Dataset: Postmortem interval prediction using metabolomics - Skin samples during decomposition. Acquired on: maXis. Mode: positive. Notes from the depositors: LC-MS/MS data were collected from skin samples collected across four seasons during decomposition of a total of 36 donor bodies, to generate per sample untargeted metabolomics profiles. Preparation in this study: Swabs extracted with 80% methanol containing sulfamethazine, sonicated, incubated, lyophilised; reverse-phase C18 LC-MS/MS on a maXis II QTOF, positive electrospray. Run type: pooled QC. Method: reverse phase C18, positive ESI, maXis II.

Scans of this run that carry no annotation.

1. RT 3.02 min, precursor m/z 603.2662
Mass	relative abundance
365.1277	999
261.0986	562
409.0435	447
337.1003	406
408.0626	368
410.0509	314
366.1064	290
407.0469	228
415.1198	225
160.9883	177
394.0989	177
234.0538	170
530.2805	170
263.1148	167
303.8590	167
325.1837	164
345.0539	164
286.0294	160

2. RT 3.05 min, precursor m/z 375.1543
Mass	relative abundance
149.0586	999
149.0185	269
197.0143	181
315.1068	148
107.0852	142
348.9278	124
163.0703	119
304.2792	114
150.0551	106
106.0315	96
364.7392	47
106.1301	44
215.8269	41

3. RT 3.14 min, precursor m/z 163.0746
Mass	relative abundance
163.0724	999
105.0341	281
105.0099	113
106.0407	56

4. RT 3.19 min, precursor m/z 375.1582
Mass	relative abundance
149.0603	999
149.0296	172
150.0597	159
282.0931	130
105.0243	116
162.1144	83
317.0620	72

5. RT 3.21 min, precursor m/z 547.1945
Mass	relative abundance
337.1041	999
338.1050	237
233.0738	104
339.1093	33
234.0854	18
261.9747	17
365.1507	17
451.2598	17
336.9689	14
296.9593	14
338.0359	14
373.0536	13
532.1761	13
407.0686	12
452.8963	12
233.0099	11
234.0402	11
357.2018	11

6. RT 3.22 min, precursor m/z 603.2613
Mass	relative abundance
365.1395	999
409.0597	370
261.1070	266
366.1381	262
337.1036	221
262.1057	156
345.1705	146
391.0456	135
337.0045	114
567.2766	110
569.2285	106
410.0556	102
321.9383	96
389.0053	92
223.0659	87
249.0133	85
366.0391	83
565.1664	81

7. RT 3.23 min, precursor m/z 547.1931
Mass	relative abundance
337.1037	999
338.1046	212
233.0787	180
233.0421	61
338.0401	23
526.9728	22
339.1231	19
268.0190	18
337.0031	17
232.9330	16
242.1647	12
234.0876	12
335.1944	12
419.0695	11
499.1983	11
487.2859	11
337.9510	10

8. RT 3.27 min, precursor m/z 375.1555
Mass	relative abundance
149.0617	999
282.0994	151
149.0316	113
150.0607	47
268.0792	46

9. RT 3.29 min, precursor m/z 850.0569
Mass	relative abundance
807.9893	999
807.8961	255
228.9080	202
523.9424	195
485.2692	187
149.0300	184
175.9849	174
675.9626	174
809.0364	171
808.9700	166
411.9376	163
471.9610	145
655.9482	137
452.9153	134
543.9583	131
564.9473	126
230.9291	124
431.9423	124

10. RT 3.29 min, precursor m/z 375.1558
Mass	relative abundance
149.0619	999
329.1054	173
331.2084	167
334.1767	107
193.1144	98
205.0965	92
335.2400	52

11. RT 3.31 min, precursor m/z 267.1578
Mass	relative abundance
95.0805	999
207.1742	877
249.2305	877
123.1163	842
155.0983	824
83.0825	771
251.1285	771
160.9878	631
198.9425	596
263.1068	579
243.9578	316
244.2365	316
251.1954	263

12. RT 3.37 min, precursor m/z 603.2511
Mass	relative abundance
365.1294	999
409.0607	525
408.0555	422
337.1140	401
366.1392	349
261.1082	332
250.0619	270
368.1565	259
179.0061	249
409.0972	225
267.0660	207
432.0648	200
365.0623	194
435.0102	176
233.0615	173
366.0763	169
337.0768	166
407.0500	166

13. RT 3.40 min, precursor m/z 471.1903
Mass	relative abundance
261.1117	999
233.0803	599
261.0677	348
163.0611	328
205.0759	299
234.0757	299
158.0854	280
454.0219	236
410.1320	232
261.1814	227
262.0844	222
158.1250	217
455.0286	208
337.0915	188
430.1683	183
163.0858	174
263.0948	174
249.0668	164

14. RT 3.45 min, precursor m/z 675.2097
Mass	relative abundance
365.1335	999
333.0626	308
366.1384	228
337.1078	145
163.0716	54
337.0349	52
164.0942	42
332.1446	42
367.1419	40
334.0292	34
343.1293	31
386.0594	31
385.0425	31
366.0333	29
559.0945	28
311.0832	26
332.9869	23
334.0785	23

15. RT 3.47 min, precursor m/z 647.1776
Mass	relative abundance
337.1039	999
333.0650	487
334.0456	116
338.1063	107
335.0581	58
149.0586	56
315.1114	47
334.0758	43
385.0548	27
339.1358	27
333.1562	21
161.9914	20
288.0338	20
332.9872	19
334.9776	18
303.0327	18
336.9613	18
331.0975	17

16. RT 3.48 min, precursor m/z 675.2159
Mass	relative abundance
365.1355	999
337.1057	467
365.0764	126
336.9980	87
337.0467	78
333.0692	76
163.0740	61
365.0298	52
105.0393	51
366.1347	48
360.1809	48
669.3459	47
338.0975	46
334.0602	43
355.1779	41
164.0741	40
638.2912	35
149.0634	33

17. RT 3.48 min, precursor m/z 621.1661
Mass	relative abundance
337.1122	999
233.0771	527
365.1448	513
407.0317	500
415.1755	493
241.9344	409
358.1391	389
540.0242	389
305.1365	381
389.0850	375
232.9108	361
279.1175	354
337.0384	354
311.0886	347
559.2539	340
339.2005	333
613.0756	333
310.8261	326

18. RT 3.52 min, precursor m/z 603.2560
Mass	relative abundance
365.1252	999
409.0583	354
261.1112	308
366.1390	221
261.0760	128
366.0961	120
408.0534	110
267.0472	107
411.0599	104
365.0577	91
357.2403	89
339.2069	88
291.1729	86
367.1498	84
336.9164	83
385.0520	79
407.0253	79
244.0978	78

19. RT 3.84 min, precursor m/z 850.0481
Mass	relative abundance
807.9891	999
809.0121	237
299.9322	211
675.9860	186
245.9358	181
320.9296	181
488.9406	174
348.9826	164
226.9894	159
525.1764	156
675.9384	156
371.0823	151
227.9310	141
319.9067	133
227.8751	128
379.9440	126
431.9173	123
168.9849	121

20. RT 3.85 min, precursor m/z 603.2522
Mass	relative abundance
365.1390	999
261.0919	264
366.1435	262
409.0548	158
337.0930	134
288.2078	126
367.1454	113
394.2312	102
395.0433	102
357.2356	93
233.0711	91
366.0587	91
600.1246	87
467.1285	84
407.0614	82
406.9520	80
305.0282	78
435.1042	76

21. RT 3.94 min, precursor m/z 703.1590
Mass	relative abundance
407.0459	999
365.1285	767
179.0053	363
409.0443	330
163.0736	323
261.1150	296
353.0688	296
408.0282	279
344.1519	272
513.0992	259
353.8580	249
343.1635	242
563.3910	225
408.0641	205
160.9580	188
337.1052	175
433.1607	168
399.1012	165

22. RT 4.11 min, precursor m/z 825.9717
Mass	relative abundance
335.9094	999
693.9559	940
579.9420	754
331.0617	637
173.1179	627
263.9121	597
355.9252	597
427.0590	597
675.9302	568
264.8687	519
227.9352	500
183.0690	480
574.3918	480
246.9104	441
312.1785	421
337.0978	421
822.1940	421
451.2578	411

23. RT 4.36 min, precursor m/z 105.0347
Mass	relative abundance
105.0338	999
105.0745	138
104.9101	121
105.3510	59

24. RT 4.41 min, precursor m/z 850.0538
Mass	relative abundance
808.0209	999
850.0607	954
807.9259	626
246.9189	405
105.0642	389
563.9811	373
655.9550	348
319.9339	319
411.9338	315
807.8223	315
233.9032	299
318.9640	295
245.9204	291
177.0768	270
583.9802	258
521.9647	246
178.9987	233
543.9562	229

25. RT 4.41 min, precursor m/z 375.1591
Mass	relative abundance
149.0589	999
195.1243	391
283.0344	222
233.0915	210
149.0000	163
150.0551	127
313.2189	119
272.0898	101
177.0929	98
331.0467	95
367.0823	92
273.0633	65
208.8989	53
221.9542	53
225.0791	53

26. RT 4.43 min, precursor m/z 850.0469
Mass	relative abundance
808.0038	999
808.9866	311
807.8987	211
850.0383	175
213.1056	154
675.9819	154
318.9427	152
637.3134	152
808.9458	152
643.8549	150
695.9294	148
410.7030	125
277.0213	123
411.0284	123
636.3383	123
695.9945	123
227.9223	120
676.0555	118

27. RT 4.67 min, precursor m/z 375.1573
Mass	relative abundance
149.0616	999
150.0678	174
132.1018	150
166.0863	130
149.0352	93
357.0839	91
373.1983	88
355.1577	86
333.0548	83
316.0749	73
188.0074	52
238.1600	47

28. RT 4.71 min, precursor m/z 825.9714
Mass	relative abundance
825.9655	999
245.8830	254
268.8833	244
168.1112	213
239.1434	213
226.8892	172
693.9507	166
344.9880	163
673.8940	163
243.1311	160
322.1166	160
389.0523	157
247.8604	153
582.9357	153
584.9264	153
358.8881	150
339.8945	147
335.8884	144

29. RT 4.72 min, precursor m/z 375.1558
Mass	relative abundance
149.0615	999
220.0562	234
210.1111	158
211.0910	156
105.0212	125
341.1639	125
148.9395	119
265.1446	104
261.0882	96
311.1690	86
228.0700	78

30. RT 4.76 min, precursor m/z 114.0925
Mass	relative abundance
114.0913	999
113.9501	155

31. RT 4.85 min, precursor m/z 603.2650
Mass	relative abundance
365.1316	999
366.1385	304
409.0616	290
337.1164	226
410.0494	204
261.1048	188
363.2032	128
424.9959	117
243.0977	111
233.0495	108
391.0499	106
407.0622	106
411.0509	93
149.0586	87
339.2260	87
365.0161	86
407.0061	86
303.1688	78

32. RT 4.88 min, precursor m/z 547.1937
Mass	relative abundance
337.1045	999
338.1000	246
233.0712	105
338.0662	59
339.1108	54
234.0798	45
267.0216	29
307.9773	27
339.0833	25
233.1131	24
261.1177	23
337.0058	23
233.0318	21
407.0523	21
335.1773	20
507.2725	19
414.1425	17
334.1628	17

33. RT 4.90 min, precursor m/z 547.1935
Mass	relative abundance
337.1053	999
233.0748	207
338.1046	184
337.0531	112
339.1166	30
513.1854	27
107.0797	24
267.0548	21
339.0745	21
399.2107	20
296.1058	19
337.0197	19
151.1040	18
327.8614	18
305.1736	18
483.0763	18
149.0541	17
160.9883	17

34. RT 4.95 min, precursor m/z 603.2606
Mass	relative abundance
365.1408	999
261.1078	486
409.0433	317
366.1190	239
408.0594	211
261.0469	207
337.1105	201
395.0542	199
401.1242	190
215.0273	169
249.0056	158
338.0813	137
483.1512	133
283.0304	129
100.9945	125
408.9873	122
410.0725	122
411.0639	122

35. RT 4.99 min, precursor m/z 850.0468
Mass	relative abundance
808.0204	999
807.9167	650
808.9869	336
539.3898	184
563.9637	165
328.9379	157
280.0595	155
314.1575	152
226.9827	144
336.0806	142
693.9893	142
308.1716	136
391.9622	136
633.2798	136
538.1558	126
847.1925	126
675.8900	118
808.8297	118

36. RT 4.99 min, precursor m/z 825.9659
Mass	relative abundance
825.9591	999
337.1107	517
263.9016	421
337.8968	408
467.1457	343
539.9335	313
374.0848	274
540.1789	261
284.9000	226
504.9595	226
262.2298	217
581.9250	217
260.9562	213
217.1271	204
264.8881	195
389.0844	195
675.9866	195
280.0523	191

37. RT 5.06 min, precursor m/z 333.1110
Mass	relative abundance
149.0597	999
268.0955	325
317.0932	205
250.0524	194
150.0624	142
269.0926	142
286.1030	125
315.1236	124
215.0268	113
150.0306	112
331.2509	107
298.0699	104
268.0571	99
149.9757	91
280.0584	82
281.0672	82
289.0935	79
148.9815	77

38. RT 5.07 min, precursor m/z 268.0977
Mass	relative abundance
184.1105	999
249.1333	711
99.0474	456
212.0746	432
169.0034	344
253.1197	272
209.0449	200
212.1030	144

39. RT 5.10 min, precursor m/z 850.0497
Mass	relative abundance
807.9963	999
808.9963	271
247.0765	181
234.0808	168
276.9138	154
360.9245	149
340.9183	138
563.8677	135
249.8950	133
319.9072	133
727.0459	133
607.3302	130
263.0797	127
411.9643	127
477.0451	127
431.9306	125
675.9850	125
232.9152	122

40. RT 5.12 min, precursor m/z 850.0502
Mass	relative abundance
808.0089	999
850.0609	761
807.9673	724
228.9142	228
318.9083	210
219.9669	207
371.0211	185
372.0966	179
248.9115	173
563.9653	166
622.9687	151
338.0821	148
807.8245	148
523.9713	142
635.3306	139
541.0576	136
737.2933	133
810.0007	130

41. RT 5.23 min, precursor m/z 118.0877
Mass	relative abundance
118.0843	999
118.0635	130

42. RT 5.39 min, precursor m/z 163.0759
Mass	relative abundance
163.0731	999
105.0341	107
105.0148	57

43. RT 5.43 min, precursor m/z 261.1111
Mass	relative abundance
185.1217	999

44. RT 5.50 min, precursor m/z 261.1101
Mass	relative abundance
261.1133	999
239.0591	64
243.2132	60
152.0540	20

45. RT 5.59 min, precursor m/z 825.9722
Mass	relative abundance
825.9744	999
260.9526	274
693.9503	274
470.8842	258
539.9123	254
314.8981	246
529.5490	237
191.9664	221
561.9097	217
432.9292	213
546.3539	209
250.8907	201
263.8811	197
275.8823	197
429.9150	197
236.9523	192
503.9517	188
713.9453	188

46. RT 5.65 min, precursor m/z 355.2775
Mass	relative abundance
355.2826	999
331.2999	281
290.0730	213
353.0993	213
333.1900	187
335.3154	187
295.0990	180
147.0865	176
313.1836	172
349.3147	168
295.0164	165
296.1965	157
240.0637	127
316.2566	112
333.0457	112
176.2003	67

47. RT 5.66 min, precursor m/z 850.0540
Mass	relative abundance
807.9998	999
850.0532	514
807.9119	383
809.0406	233
238.9625	226
675.9541	220
236.9491	203
337.0935	193
388.9849	190
165.9370	170
637.3560	157
807.8302	157
318.9004	151
412.1784	151
781.3571	147
717.3021	144
216.9565	138
337.1157	134

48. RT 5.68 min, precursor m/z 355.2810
Mass	relative abundance
355.2786	999
163.0520	251
119.0490	187
331.2660	187
331.2966	171
331.3199	164
259.0861	161
353.1116	161
331.0643	158
239.1860	145
353.2122	145
333.2911	122
352.9137	119
163.0756	106

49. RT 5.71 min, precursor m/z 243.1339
Mass	relative abundance
151.0383	999
179.0030	878
213.1007	787
200.1999	742
169.0159	575

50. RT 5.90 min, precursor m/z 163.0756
Mass	relative abundance
105.0342	999
163.0730	837
105.0086	195
152.1561	52

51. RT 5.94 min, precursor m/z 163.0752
Mass	relative abundance
163.0733	999
105.0300	264
132.0474	96
105.0098	62
112.1431	46

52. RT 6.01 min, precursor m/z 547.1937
Mass	relative abundance
337.1044	999
338.1125	231
233.0765	107
339.0927	44
178.9902	35
493.9870	31
528.1329	31
407.0636	26
464.8830	26
163.0749	23
363.0914	23
287.2011	22
335.1831	22
205.0733	19
255.0824	18
233.0420	18
336.1039	18
365.1394	18

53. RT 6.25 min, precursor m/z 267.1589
Mass	relative abundance
267.1555	999
265.0241	160
215.0032	153
232.0956	140
251.1808	137
233.2128	121
233.1443	72
249.1317	69

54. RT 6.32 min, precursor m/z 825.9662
Mass	relative abundance
825.9689	999
337.0783	220
357.8865	199
386.9355	175
243.9038	166
322.1511	154
337.1121	145
724.5690	145
508.8564	142
436.0449	139
107.0454	130
338.0569	130
429.8951	130
509.9648	130
823.1646	130
709.0187	127
337.8759	124
366.1408	124

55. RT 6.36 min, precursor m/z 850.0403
Mass	relative abundance
808.0154	999
807.9830	794
337.0947	392
809.0050	282
808.9357	227
847.9391	208
489.7165	199
182.9667	187
411.9678	178
307.1588	172
154.9305	162
791.9194	162
429.9082	159
446.9618	159
807.9059	159
391.0821	150
391.9146	144
436.9630	144

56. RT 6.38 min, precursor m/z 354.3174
Mass	relative abundance
332.3062	999
331.2987	829
97.1041	800
288.9424	502
247.1736	310
335.2408	304
163.0674	292
105.0145	286
95.0179	275
233.0856	251
352.2170	245
339.1761	239
235.2345	228
295.1771	222
197.0161	210
339.2717	210
296.1227	204
313.2586	164

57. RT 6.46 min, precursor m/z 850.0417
Mass	relative abundance
807.9816	999
808.9849	339
563.9423	210
320.9146	206
543.8738	192
245.1618	185
698.9001	178
357.9215	171
480.2813	168
245.9426	161
428.0763	154
497.2357	150
807.8436	150
807.7513	143
347.0449	140
245.0022	136
278.8715	136
337.1138	129

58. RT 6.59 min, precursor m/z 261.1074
Mass	relative abundance
261.1062	999
243.1668	87
160.9883	54
183.1404	53
172.1842	27

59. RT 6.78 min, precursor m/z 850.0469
Mass	relative abundance
808.0002	999
807.9454	453
850.0359	397
337.1077	310
675.9766	246
366.1320	185
432.9513	185
809.0031	180
338.1015	178
808.7928	166
208.9604	151
245.9259	136
501.2146	136
451.9699	134
533.1081	134
225.9348	132
701.4384	132
337.0403	124

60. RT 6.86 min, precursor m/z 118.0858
Mass	relative abundance
118.0868	999
118.0565	197

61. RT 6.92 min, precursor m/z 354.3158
Mass	relative abundance
331.3010	999
354.3159	902
117.0751	534
332.3035	473
349.3050	322
295.2794	251
333.2119	233
313.0649	215
215.0193	179
314.2970	175
318.2570	175
330.0612	172
331.0372	172
331.2321	161
313.2693	158
118.0830	147
77.0087	143
167.0751	143

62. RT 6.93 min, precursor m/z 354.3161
Mass	relative abundance
331.2939	999
332.3058	488
313.2976	331
331.2045	233
133.0616	223
349.3204	185
113.0795	183
184.0710	183
349.2939	175
333.2992	167
169.1390	159
297.0509	156
207.0984	148
332.2548	138
312.1177	135
314.3106	132
337.2812	111
330.9909	109

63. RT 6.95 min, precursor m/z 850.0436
Mass	relative abundance
808.0095	999
337.1075	907
807.9446	559
675.8810	299
304.9243	295
227.9346	273
342.9017	264
809.0145	264
543.9910	242
813.0616	242
366.1538	224
593.3315	220
113.9328	202
531.0995	198
248.9140	185
479.2352	176
186.0246	167
340.0664	163

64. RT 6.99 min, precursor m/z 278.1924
Mass	relative abundance
107.0864	999
105.0254	872
205.1059	799
236.1298	690

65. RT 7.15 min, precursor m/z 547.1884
Mass	relative abundance
337.1037	999
338.1035	282
233.0709	138
233.0963	52
540.2400	42
339.0961	38
365.1343	37
338.0343	36
105.8462	35
373.0848	35
339.1895	31
411.9028	31
151.9790	28
179.0027	27
230.9256	27
454.2685	27
339.1285	26
235.0742	25

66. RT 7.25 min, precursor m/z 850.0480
Mass	relative abundance
808.0026	999
337.0905	485
850.0536	437
809.0176	370
365.1338	367
807.9470	290
638.0360	207
675.9644	198
232.9077	188
604.0306	188
245.9271	172
384.3791	166
337.0250	163
705.7906	156
714.3058	150
409.3475	147
319.9054	144
675.7701	144

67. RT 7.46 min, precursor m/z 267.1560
Mass	relative abundance
267.1529	999
251.1962	264
129.0637	155
137.0889	138
208.0965	108
214.8211	56

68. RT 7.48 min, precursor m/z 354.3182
Mass	relative abundance
354.3147	999
331.3001	854
332.3072	487
313.2929	459
352.2144	183
101.0405	154
251.2762	140
282.0749	106
196.0778	104
296.2838	100
331.1860	98
285.2555	92
349.3158	88
147.0779	80
352.1840	76
349.2748	74
331.0897	72
95.0122	66

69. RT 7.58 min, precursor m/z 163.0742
Mass	relative abundance
163.0733	999
105.0335	483
156.4383	51

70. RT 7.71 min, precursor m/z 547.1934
Mass	relative abundance
337.1033	999
233.0761	158
338.0841	131
337.0263	90
305.1357	69
233.0350	62
365.1353	61
250.9116	60
531.2545	59
231.0684	57
261.0921	52
293.1447	52
495.3073	52
335.0611	47
232.9908	44
274.8970	43
339.0992	43
112.8668	28

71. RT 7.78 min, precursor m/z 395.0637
Mass	relative abundance
337.1024	999
261.1139	180
170.9965	174
393.2324	154
222.9737	128
243.1312	81
335.2244	81
393.3558	73
251.7534	52
290.7272	52
347.1638	52
376.3297	38
362.2557	32

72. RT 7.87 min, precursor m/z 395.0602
Mass	relative abundance
337.1037	999
337.0673	232
149.0242	185
337.0419	185
393.1256	185
156.9745	173
288.0936	132
393.1929	118
319.9875	115
281.0968	112
80.9487	109
377.3045	106
377.3258	106
351.1396	103
355.1853	100
338.0980	79
353.2698	71
337.2869	62

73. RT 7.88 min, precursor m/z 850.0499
Mass	relative abundance
808.0038	999
807.9655	524
808.9953	347
808.9699	320
337.0929	247
533.9683	238
675.9913	231
436.9367	219
807.8412	201
299.9221	192
523.9673	186
335.1183	180
236.9646	171
245.9433	165
319.8761	161
535.9496	158
195.9884	155
338.1163	155

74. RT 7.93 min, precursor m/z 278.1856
Mass	relative abundance
278.1889	999
218.0938	222
234.1428	216
218.1126	204
173.1339	183
231.1111	130
